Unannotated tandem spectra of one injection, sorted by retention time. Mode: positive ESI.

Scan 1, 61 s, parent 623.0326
204.9736/18.9
393.9628/26.2
413.9825/18.3
415.9837/16.9
455.9888/32.7
476.0011/26.1
477.9895/41.9
540.0047/100.0
558.0176/61.5
623.0329/60.6

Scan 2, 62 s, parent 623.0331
331.9548/16.5
393.9702/24.7
413.9771/12.4
455.9877/22.0
475.9955/24.9
477.9891/42.0
540.0063/100.0
541.0125/12.0
558.0191/32.1
623.0305/82.8

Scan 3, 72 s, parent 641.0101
267.1025/22.8
335.0080/19.8
337.0238/24.0
384.8591/20.3
386.7181/26.2
456.9841/31.2
578.8169/21.1
601.9732/54.4
602.0300/100.0
603.0231/22.8

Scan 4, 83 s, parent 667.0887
331.9256/4.0
353.9731/6.0
354.8971/4.3
455.9970/6.3
477.9927/6.3
539.9955/10.0
621.9526/17.6
622.0309/100.0
623.0291/22.8
624.0038/6.4

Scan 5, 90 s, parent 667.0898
125.9918/3.6
225.0589/4.2
248.9809/3.4
455.9832/3.5
540.0004/15.4
552.3281/3.4
621.9095/6.4
622.0341/100.0
622.9267/4.5
623.0391/16.5

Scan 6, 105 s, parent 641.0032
355.0730/17.5
401.0117/19.8
419.1210/22.0
427.0685/21.2
444.8382/14.7
537.9282/16.7
547.8547/21.5
558.9529/15.3
564.0238/26.3
602.0212/100.0

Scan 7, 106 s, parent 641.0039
244.9998/31.5
291.9466/29.2
305.1042/34.3
327.9478/29.2
358.9873/30.1
517.9976/44.4
601.9525/46.3
602.0078/100.0
603.0002/31.0
614.0297/30.6

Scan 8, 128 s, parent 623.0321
331.9525/14.4
393.9698/22.2
413.9780/18.1
455.9899/20.3
475.9906/22.0
477.9888/41.1
540.0051/100.0
541.0103/13.2
558.0167/35.2
623.0322/91.8

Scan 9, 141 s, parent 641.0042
180.9880/19.6
233.1227/20.8
402.9369/15.2
406.8830/20.2
517.9457/18.5
562.0090/15.5
602.0219/100.0
615.1519/16.1
623.0409/17.6
641.0023/40.8

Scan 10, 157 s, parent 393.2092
149.0224/12.6
153.0480/3.5
191.0460/3.9
204.0859/4.0
209.1365/3.8
246.9198/3.8
323.0746/5.5
341.0994/8.3
393.2094/100.0

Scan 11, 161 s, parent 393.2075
106.9031/8.0
127.0972/7.2
148.9889/5.3
150.0257/7.1
174.9890/7.4
212.1459/5.4
228.1013/5.7
309.1141/7.1
321.0860/10.7
393.2084/100.0

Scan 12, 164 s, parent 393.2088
149.0188/6.8
153.0182/3.0
167.0112/3.2
267.1147/4.4
294.8769/3.2
303.1839/3.6
330.1626/3.7
346.8378/3.5
371.1256/3.3
393.2131/100.0

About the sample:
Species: Streptomyces sp. DE2E
Acquired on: maXis
Study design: Peptides from Streptomyces sp. DE2E were profiled by LC-MS/MS.
Preparation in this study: UltiMate 3000 UPLC, Kinetex 1.7 µm C18 column (50 x 2.1 mm), maXis Q-TOF (Bruker) with ESI.
Sample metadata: method: C18 reversed phase, maXis Q-TOF, ESI
Dataset: Peptides Streptomyces sp. DE2E
Repository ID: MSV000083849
